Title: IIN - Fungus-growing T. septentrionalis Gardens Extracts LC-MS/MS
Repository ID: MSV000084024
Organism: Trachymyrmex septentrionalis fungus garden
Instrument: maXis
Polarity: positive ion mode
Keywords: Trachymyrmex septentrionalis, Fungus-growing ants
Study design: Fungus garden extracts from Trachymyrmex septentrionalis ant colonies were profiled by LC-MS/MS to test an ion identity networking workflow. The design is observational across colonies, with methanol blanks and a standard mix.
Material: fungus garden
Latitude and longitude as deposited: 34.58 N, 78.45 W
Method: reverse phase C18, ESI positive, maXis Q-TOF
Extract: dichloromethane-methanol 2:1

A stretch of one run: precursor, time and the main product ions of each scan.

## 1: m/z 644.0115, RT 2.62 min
intermediate, 15 to 50% | 173.9871 204.9720 228.9859 289.9845 312.9746 371.9756 393.9658 435.9677 454.8687 502.9708 540.0000 574.4006 582.0084 582.9594 639.9708 640.9824
dominant, over 50% | 602.0201 644.0076

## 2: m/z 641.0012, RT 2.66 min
minor, up to 15% | 172.0489 331.9545 402.1223 479.9868 494.1741 497.0365 499.1817 518.9916 522.6805 537.0386 575.7523 582.0201 602.0916 622.0323 641.0101
intermediate, 15 to 50% | 455.9981 603.0311
dominant, over 50% | 602.0229

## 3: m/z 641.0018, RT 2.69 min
minor, up to 15% | 100.9772 229.1513 330.9992 331.1089 387.7772 393.9964 435.9765 454.6780 485.2395 534.2534 534.9382 582.0222 601.9553 622.0297
intermediate, 15 to 50% | 348.8289 603.0226 640.9959
dominant, over 50% | 602.0225

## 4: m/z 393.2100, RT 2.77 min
minor, up to 15% | 195.1172 199.1161 217.0866 247.9025 249.9707 253.9155 258.1248 290.9954 300.0031 320.0000 347.1195 347.1850 349.7894 378.2050 379.1998
intermediate, 15 to 50% | 149.0231
dominant, over 50% | 393.2112

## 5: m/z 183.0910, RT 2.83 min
minor, up to 15% | 97.9690 108.9586 113.9672 115.0565 116.0580 126.0304 140.1097 142.0622 154.0679 167.8752 168.0649
dominant, over 50% | 183.0938

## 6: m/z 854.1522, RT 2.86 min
minor, up to 15% | 392.1774 427.0406 518.2153 522.6813 609.0903 622.0193 624.1812 643.1453 648.2091 698.9073 702.5656 702.6072 704.0057
intermediate, 15 to 50% | 433.1046 433.3239 608.0317 645.0386
dominant, over 50% | 644.0082

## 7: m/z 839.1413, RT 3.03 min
minor, up to 15% | 218.0858 219.0840 222.0939 325.1158 338.0109 356.2284 418.4975 429.1819 552.2119 566.0902 577.7796 604.9702 622.0337 638.0154 703.7611
intermediate, 15 to 50% | 219.1205 259.1444
dominant, over 50% | 218.1156

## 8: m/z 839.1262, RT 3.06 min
minor, up to 15% | 219.1173 219.1489 380.9796 410.0285 446.0454 455.1127 515.1470 553.9851 568.9960 600.9489 631.7476 644.0127 656.0167 660.9735 676.8140 723.9934 794.7148
dominant, over 50% | 218.1145

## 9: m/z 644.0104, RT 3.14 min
minor, up to 15% | 191.9653 250.9227 310.9402 314.1745 377.0330 416.8919 454.3237 455.9853 520.3204 551.1272 582.0280 602.1287 619.9680
intermediate, 15 to 50% | 482.1402 603.0255 622.0253
dominant, over 50% | 602.0236 644.0060

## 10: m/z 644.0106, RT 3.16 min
minor, up to 15% | 417.9846 457.9612 599.9451
intermediate, 15 to 50% | 103.0058 120.9788 251.1306 329.8888 372.0043 474.2187 518.0104 573.1961 582.0109 600.0593 603.0295 619.9615 621.1579
dominant, over 50% | 602.0220 644.0084

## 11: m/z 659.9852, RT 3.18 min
minor, up to 15% | 289.9567 349.2419 355.9402 432.8299 444.9806 447.1245 550.2935 616.7404 650.8144
intermediate, 15 to 50% | 281.0766 367.0989 417.8076 542.7177 587.1619 595.0876 603.0303 659.9840
dominant, over 50% | 602.0190

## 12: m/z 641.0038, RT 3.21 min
minor, up to 15% | 314.2281 391.9634 393.9781 396.0369 408.1895 425.2404 469.9929 476.0062 499.2282 517.9909 540.0050 564.2388 582.0067 582.0324 620.9863 641.0007
intermediate, 15 to 50% | 603.0264
dominant, over 50% | 602.0269

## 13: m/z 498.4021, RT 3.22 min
minor, up to 15% | 136.0609 209.2302 211.1603 226.2008 227.1756 326.2727 327.2848 336.2243 436.3382 453.4002 455.3477
intermediate, 15 to 50% | 100.1144 182.1551 209.1659 210.1507 435.3332 454.3487
dominant, over 50% | 453.3423

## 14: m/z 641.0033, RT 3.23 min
minor, up to 15% | 185.0667 276.1083 295.2013 298.2099 310.0009 322.9122 328.9290 337.0652 344.1464 351.9515 373.9706 477.7403 477.9811 517.9995 577.2985 582.0049 604.0237
dominant, over 50% | 602.0248

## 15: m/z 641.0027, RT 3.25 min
minor, up to 15% | 132.0646 143.1198 261.1036 294.9028 367.2401 389.1247 411.2415 434.2028 456.9914 517.9946 562.7386 573.2982 593.2522
intermediate, 15 to 50% | 214.9928 245.1102 551.4090 602.9964
dominant, over 50% | 602.0291

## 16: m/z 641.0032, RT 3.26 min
minor, up to 15% | 246.1217 264.9979 299.2105 370.9633 378.1280 404.9831 415.9708 456.0544 507.9518 536.8828 537.1088 538.0150 562.0135 603.0250 619.9616
intermediate, 15 to 50% | 582.0153 641.0070
dominant, over 50% | 602.0202

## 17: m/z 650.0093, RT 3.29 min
intermediate, 15 to 50% | 133.1238 177.1092 219.1241 221.1388 239.1505 458.1196 475.6956 482.1661 485.1757 520.9581 525.0958 547.1884 548.2390 581.9587 609.2313 635.3896
dominant, over 50% | 133.0867 636.3909

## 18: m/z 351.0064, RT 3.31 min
intermediate, 15 to 50% | 128.9082 201.8940 228.1203 236.1479 289.1368 295.1350 332.1879 349.0864
dominant, over 50% | 119.0908 139.0637 153.0647 186.1080 202.0682 212.1679 288.1958 291.0799 349.1456

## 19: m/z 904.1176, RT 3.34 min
minor, up to 15% | 283.0996 284.0701 300.9076 458.5056 509.0234 520.9066 548.1960 614.0652 634.0791 644.1998 671.0142 697.9625 755.0962
intermediate, 15 to 50% | 265.0949 284.0930 622.0505 680.0255
dominant, over 50% | 644.0118

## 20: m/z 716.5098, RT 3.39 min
minor, up to 15% | 122.0836 185.0482 298.2014 377.9739 381.9715 396.0039 411.1673 541.5410 641.0425 661.5176
intermediate, 15 to 50% | 427.0174 603.0260 641.0010 641.5062 679.9783 697.9911 698.9877
dominant, over 50% | 602.0191

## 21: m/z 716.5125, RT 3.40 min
minor, up to 15% | 301.9092 318.1525 387.0483 425.4469 457.8762 504.0560 538.7367 565.2476 678.0278 697.9907
intermediate, 15 to 50% | 412.1797 582.0201 603.0292 641.4992 679.9843 713.6843
dominant, over 50% | 602.0247 641.0070

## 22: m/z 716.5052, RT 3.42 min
intermediate, 15 to 50% | 146.0615 217.1162 220.1019 337.2044 348.9932 396.0031 415.0080 525.0929 536.1675 540.0055 603.0403 640.9970 649.9985 659.9864 676.8207 679.9740 697.9987
dominant, over 50% | 602.0266

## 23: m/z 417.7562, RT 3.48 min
intermediate, 15 to 50% | 240.9119 271.0980 314.1661
dominant, over 50% | 133.0820 136.0776 148.0437 152.0429 178.1411 196.8555 229.0016 229.1524 268.1203 309.0826 327.0455 401.1273

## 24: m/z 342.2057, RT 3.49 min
minor, up to 15% | 100.1157 119.0319 119.0494 154.0798 167.0948 169.0995 171.0846 178.0763 178.1324 179.0952 188.1115 197.0961 206.1551 210.0728 234.0972 258.1680
intermediate, 15 to 50% | 226.0938
dominant, over 50% | 225.0923

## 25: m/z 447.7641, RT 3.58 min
dominant, over 50% | 102.0645 133.0905 133.1734 140.0049 153.0813 156.1338 188.0938 210.1196 218.0342 264.2299 267.1036 301.1400 328.1061 370.1389 380.9815 384.1086 416.5129 425.7358

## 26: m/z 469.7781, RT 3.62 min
intermediate, 15 to 50% | 177.1069 184.0997 199.1273 207.0702 217.0591 233.1209 237.1276 243.9427 245.1302 249.1197 259.1202 265.1610 301.0948 311.1325 320.1255 443.6913 454.2284
dominant, over 50% | 133.0871

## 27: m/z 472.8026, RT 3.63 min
intermediate, 15 to 50% | 169.0884 188.9159 206.0709 213.1257 252.1051 285.0635 287.1555 292.9726 305.1649 376.1890 438.2440 470.2758 471.2388
dominant, over 50% | 133.0873 176.0024 179.1129 420.3795 469.7696

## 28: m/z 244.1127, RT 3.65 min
minor, up to 15% | 100.9400 130.8911 137.9679 143.9842 146.0269 152.9903 177.9668 183.0950 202.0702
intermediate, 15 to 50% | 229.0846
dominant, over 50% | 244.1134

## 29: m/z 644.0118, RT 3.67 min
minor, up to 15% | 119.0421 223.0563 323.1904 455.8833 499.5246 518.0076 541.9931 582.8187 603.0386 622.0651
intermediate, 15 to 50% | 251.9964 455.9811 519.0026 562.0072 582.0270 602.0187 641.3688
dominant, over 50% | 644.0098

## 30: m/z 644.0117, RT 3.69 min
intermediate, 15 to 50% | 217.0166 246.9191 260.0319 263.9685 290.8860 373.9910 455.9953 469.1698 533.2418 541.9940 562.0078 574.8554 582.0156 582.0480 631.0164 641.3773
dominant, over 50% | 602.0187 644.0099

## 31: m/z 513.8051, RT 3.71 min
minor, up to 15% | 125.0597
intermediate, 15 to 50% | 115.9597 166.0961 177.1115 178.1152 184.0992 188.1027 210.1200 221.1214 221.1407 266.9719 269.1411 343.1336 414.2648 442.2328 463.2557 479.2534
dominant, over 50% | 133.0851

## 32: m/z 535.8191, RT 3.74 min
intermediate, 15 to 50% | 131.0712 155.1004 166.0989 177.1136 188.1076 209.0418 219.1223 227.0634 229.1537 231.0656 317.1288 321.0354 327.2193 331.1699 437.2304 499.2891 519.3025
dominant, over 50% | 133.0883

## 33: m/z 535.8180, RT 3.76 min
dominant, over 50% | 115.0704 117.0884 122.0610 131.0500 146.0953 177.0284 178.1160 199.1202 213.0225 221.1379 251.0734 303.0939 312.2080 330.2046 403.2602 419.9858 527.7828 533.3020

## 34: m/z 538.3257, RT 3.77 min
minor, up to 15% | 221.1376 243.1189 263.1416 331.1139 344.0404 500.0062 536.2831
intermediate, 15 to 50% | 111.0750 118.0923 177.1087 195.1163 232.1330 304.9705 373.1933 439.1519 486.2572 535.2807
dominant, over 50% | 133.0869

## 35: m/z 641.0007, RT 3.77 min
minor, up to 15% | 143.0858 182.9510 199.0704 202.0977 385.9084 422.1445 425.8454 459.1699 485.9482 520.3028 559.5710 603.0369 622.0347
intermediate, 15 to 50% | 177.1687 205.1050 363.1107 562.0336
dominant, over 50% | 602.0203

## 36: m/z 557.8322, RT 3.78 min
intermediate, 15 to 50% | 144.0777 177.1126 243.9392 270.1484 289.8954 299.0938 304.0316 350.8919 410.0866 453.1955 456.9004 504.9584 513.7505 537.8098 550.3130
dominant, over 50% | 133.0826 221.1366 420.1265

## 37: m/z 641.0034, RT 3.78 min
minor, up to 15% | 133.0861 211.1870 266.9168 367.6619 404.0217 413.2828 416.8629 457.9791 460.1603 473.2986 518.0014 533.7141 562.0059 582.0551 604.7890 641.0063
intermediate, 15 to 50% | 603.0236
dominant, over 50% | 602.0217

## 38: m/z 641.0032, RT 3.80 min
minor, up to 15% | 180.9307 298.0730 372.8509 373.1632 392.9119 421.2865 604.0331 630.3145
intermediate, 15 to 50% | 318.9809 330.9709 331.1374 455.9913 518.0034 530.9592 603.0461 619.8984 640.9991
dominant, over 50% | 602.0141

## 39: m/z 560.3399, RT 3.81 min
minor, up to 15% | 249.1204 372.0840 374.1848
intermediate, 15 to 50% | 132.0670 167.0612 207.0822 215.1388 316.0736 318.1778 339.9029 375.1756 413.1160 418.0986 433.4969 451.1606 485.2103
dominant, over 50% | 133.0867 177.1099

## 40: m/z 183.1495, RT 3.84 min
minor, up to 15% | 97.9662 102.0348 123.0785 130.0373 130.0744 138.9649 140.9574 141.9606 163.9605 165.9487 166.9819
intermediate, 15 to 50% | 108.0016 122.0059
dominant, over 50% | 165.9778

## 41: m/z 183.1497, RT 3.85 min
minor, up to 15% | 97.9681 132.9940 136.9339 141.0673 150.0582 166.9893
intermediate, 15 to 50% | 108.0059 122.0063 138.9668 167.9758
dominant, over 50% | 165.9778

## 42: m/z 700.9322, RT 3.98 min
minor, up to 15% | 113.0581 175.0981 177.1358 199.0989 244.8779 252.0981 265.1649 303.0989 393.2048 425.0054 492.3041 503.5236 523.0309 558.2014 602.0221 631.3234
intermediate, 15 to 50% | 177.1149
dominant, over 50% | 644.0082

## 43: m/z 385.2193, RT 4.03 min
intermediate, 15 to 50% | 103.0536 120.0330 156.9791 170.1351 171.1513 185.0920 192.0685 197.1122 200.1437 204.0950 225.0872 226.0941 228.1392 298.2147 313.1202 331.1251 332.1422
dominant, over 50% | 385.2202

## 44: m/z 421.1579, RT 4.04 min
minor, up to 15% | 136.1025 154.0765 170.1051 179.0693 185.0913 198.1020 225.0255 226.9291 236.1026 263.1155 283.0586 335.1914 402.1434
intermediate, 15 to 50% | 197.0967 226.0926 376.0917 421.1595
dominant, over 50% | 225.0917

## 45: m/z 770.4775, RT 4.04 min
minor, up to 15% | 126.0582 171.1481 188.1038 245.1290 246.1318 342.1756 395.2353 421.0927 473.2044 492.0970 573.3476 602.2838 655.4012 754.3369
intermediate, 15 to 50% | 199.1409 376.2221 474.2874
dominant, over 50% | 473.2785

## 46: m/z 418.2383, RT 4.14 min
minor, up to 15% | 109.0656 168.0540 217.0972 226.0927 306.1637 365.0232
intermediate, 15 to 50% | 107.0505 119.0477 135.9694 153.1096 167.0917 179.0862 182.0851 253.1236 320.0992 320.1325
dominant, over 50% | 197.0948 225.0922

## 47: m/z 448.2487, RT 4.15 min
minor, up to 15% | 198.9115 206.0303 235.1180 237.0948 347.0735 348.1320 446.3517
intermediate, 15 to 50% | 99.0269 100.1105 107.0505 181.0675 226.0957 243.1030 259.1265 342.2143 448.2504
dominant, over 50% | 206.1548 225.0916

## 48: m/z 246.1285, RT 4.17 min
minor, up to 15% | 119.0501 122.9802 130.0663 137.0034 157.0196 166.0672 167.0726 181.0714 186.0483 202.0753 203.1405 216.0929 219.1172 227.1157 228.0895 231.1056
intermediate, 15 to 50% | 244.1130
dominant, over 50% | 246.1292

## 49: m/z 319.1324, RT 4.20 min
minor, up to 15% | 170.8676 189.0509 193.1158 217.1350 243.0633 245.0852
intermediate, 15 to 50% | 105.0679 107.0493 108.0586 119.0478 144.0554 154.0786 197.1069 207.0763 214.1035 225.0883 226.0733
dominant, over 50% | 213.0926

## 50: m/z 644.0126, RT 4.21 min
minor, up to 15% | 100.0796 177.1137 415.9737 566.3549 622.0211
intermediate, 15 to 50% | 221.1401 281.1234 323.1555 328.1993 393.1639 450.0408 454.9767 463.1434 518.0030 582.0035 625.3206
dominant, over 50% | 602.0237 644.0145

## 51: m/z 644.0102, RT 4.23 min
minor, up to 15% | 133.0858 183.9614 189.1276 262.0537 271.9756 333.7932 356.2220 365.1506 373.0426 409.1319 485.8121 514.9750 548.1072 603.0343
intermediate, 15 to 50% | 442.2002 474.2473
dominant, over 50% | 602.0159 644.0076

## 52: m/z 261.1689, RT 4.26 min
minor, up to 15% | 115.0517 119.0454 133.0312 136.1098 154.1241 163.1712 166.1206 170.0972 171.8428 180.0826 180.1034 196.9565 247.1373
intermediate, 15 to 50% | 147.0803 181.9735 245.1135
dominant, over 50% | 107.0492

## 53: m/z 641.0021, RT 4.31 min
minor, up to 15% | 444.2110 458.0218 489.1966 504.2516 567.6353 604.3588 617.7899 625.1569
intermediate, 15 to 50% | 155.0157 271.0533 318.1619 483.1824 504.3457 540.0037 576.5620 601.9784 603.0325
dominant, over 50% | 602.0301

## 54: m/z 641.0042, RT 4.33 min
intermediate, 15 to 50% | 100.9698 214.0615 263.0646 431.2614 439.1315 462.2295 519.0117 545.1382
dominant, over 50% | 105.0704 215.1054 221.1432 317.9879 582.0230 601.9948 602.0537 603.0079 603.0482 639.3390

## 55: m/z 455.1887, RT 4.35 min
minor, up to 15% | 170.0853 181.0975 184.0309 193.1256 197.0942 211.1066 213.0869 301.0044 334.1339 347.1070 350.1613 350.2596 393.2079 437.3393 440.2687
intermediate, 15 to 50% | 119.0627 192.0212
dominant, over 50% | 455.1929

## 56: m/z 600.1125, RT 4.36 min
intermediate, 15 to 50% | 124.0811 124.9877 133.1111 144.0750 155.0977 188.0937 196.0817 229.1638 265.1631 269.7717 284.1779 305.1539 558.0067 558.5901 560.8289 597.0630
dominant, over 50% | 133.0857 177.1109

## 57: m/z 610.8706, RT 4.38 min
minor, up to 15% | 99.0319 144.0557 205.1207 235.0729 265.1234 292.1356 592.2561
intermediate, 15 to 50% | 102.0676 146.0950 159.1048 213.1665 247.1504 402.2109 466.2510 523.2724 609.3325
dominant, over 50% | 133.0861 177.1124

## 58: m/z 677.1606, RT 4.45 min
minor, up to 15% | 129.1021 134.0469 157.0846 174.0751 219.1289 221.1357 222.2375 236.0633 393.2130 394.2158 446.2472 496.6778 506.8730 648.8433
intermediate, 15 to 50% | 117.0891 166.0961 177.1108
dominant, over 50% | 133.0853

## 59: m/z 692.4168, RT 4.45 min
intermediate, 15 to 50% | 157.0852 199.1202 265.1649 283.1919 287.1517 289.0999 319.7534 330.1440 393.2134 463.2739 575.9377 622.0422 631.9675 652.4250
dominant, over 50% | 133.0865 146.0940 177.1157 221.1371

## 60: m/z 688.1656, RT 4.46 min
minor, up to 15% | 212.1299 359.0419 532.0034 534.9848 602.0156 649.0133
intermediate, 15 to 50% | 124.0816 144.0814 155.0989 179.0325 221.1381 265.1611 283.1715 377.0222 611.7314 622.0350
dominant, over 50% | 133.0847 177.1107

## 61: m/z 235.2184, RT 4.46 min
minor, up to 15% | 98.0880 105.0332 129.0717 166.0832 177.0952 197.0896 209.1699
intermediate, 15 to 50% | 116.0623 136.1145 151.0269 153.1389
dominant, over 50% | 235.2164

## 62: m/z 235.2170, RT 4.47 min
minor, up to 15% | 133.0913 136.0207 136.1079 152.0609 153.1404 162.0895 184.9339 203.0818 215.0831 229.1568
intermediate, 15 to 50% | 134.0675 151.0344
dominant, over 50% | 235.2169

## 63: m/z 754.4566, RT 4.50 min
minor, up to 15% | 117.0864 120.0820 131.0706 134.0876 144.0795 168.1089 178.1161 219.1210 284.1760 305.1550 309.1896 611.3156 729.9389
intermediate, 15 to 50% | 124.0806 146.0973 175.0952
dominant, over 50% | 133.0860 177.1136

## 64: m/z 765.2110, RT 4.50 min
minor, up to 15% | 102.0700 146.0912 157.0922 160.0437 166.0919 219.1211 265.1609 283.1675 309.1920 353.2277 405.7322 619.7739 762.4339
intermediate, 15 to 50% | 159.1039 175.1011 221.1341
dominant, over 50% | 133.0864 177.1139

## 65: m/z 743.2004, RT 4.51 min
minor, up to 15% | 603.3502 669.8823
intermediate, 15 to 50% | 114.0620 117.0932 136.0774 144.0794 166.0838 174.0988 210.1153 221.1358 450.2786 463.2447 483.8781 614.8306 658.3713 705.9633
dominant, over 50% | 133.0861 177.1137

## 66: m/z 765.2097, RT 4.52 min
minor, up to 15% | 117.0712 124.0842 125.0854 159.1006 165.0849 170.0258 219.1292 222.1468 236.0694 349.1351 431.0864 442.7422 722.8351 728.4492
intermediate, 15 to 50% | 175.0962 177.1122 221.1343
dominant, over 50% | 133.0865

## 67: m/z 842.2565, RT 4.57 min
minor, up to 15% | 121.9364 124.0773 175.0916 221.1345 397.2424 441.1400 487.5731 623.0139 707.6105 714.0019 769.1387 802.3645
intermediate, 15 to 50% | 113.0639 131.0715 134.0917 177.1149 178.1133
dominant, over 50% | 133.0856

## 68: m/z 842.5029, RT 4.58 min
minor, up to 15% | 132.0747 142.0907 164.1045 166.0971 168.1099 223.1086 365.1665 375.2146 439.1958 644.6531 719.8751 807.1396 835.4899
intermediate, 15 to 50% | 131.0749 265.1619 528.3065
dominant, over 50% | 133.0864 177.1131

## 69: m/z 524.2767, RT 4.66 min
minor, up to 15% | 100.1138 106.0733 131.0680 193.1231 214.0951 215.0924 225.0908 250.0884 253.1230 293.1422 313.1256 313.2117 380.6795 524.2731
intermediate, 15 to 50% | 312.1938 319.1304 331.1311
dominant, over 50% | 213.0909

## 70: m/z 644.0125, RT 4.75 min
intermediate, 15 to 50% | 129.0702 145.0665 155.0428 173.0210 221.1103 222.1079 239.1036 265.0703 267.2142 268.0515 310.9870 351.0516 419.2394 425.1692 539.9974 569.0411 582.0186
dominant, over 50% | 602.0203

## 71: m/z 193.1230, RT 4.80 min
minor, up to 15% | 150.0884 155.0611 160.0201 175.0415
intermediate, 15 to 50% | 108.0696 115.0494 125.9403 131.0343 167.0076
dominant, over 50% | 135.0449 137.0620

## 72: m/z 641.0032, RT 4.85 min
minor, up to 15% | 260.9645 325.2007 337.1003 534.7905 582.7512 583.1183
intermediate, 15 to 50% | 96.0572 215.0557 274.9274 317.0824 331.9615 426.1159 537.0200 543.2126 578.9626 599.2787 603.0352
dominant, over 50% | 602.0345

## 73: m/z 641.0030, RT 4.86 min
intermediate, 15 to 50% | 109.0973 192.0715 216.0516 218.1538 219.9315 253.1227 287.9614 289.1609 310.0659 353.0426 435.9798 459.1358 549.0071 585.7399 622.0305 626.8278
dominant, over 50% | 602.0287 640.9970

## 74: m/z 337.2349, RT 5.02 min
minor, up to 15% | 107.0931 135.1025 153.1226 163.1099 187.1139 189.0887 192.1096 238.2256 240.2321 254.0778 256.1103 317.2106 320.0718 335.3088
intermediate, 15 to 50% | 157.1047 189.1289 322.1664
dominant, over 50% | 167.9940
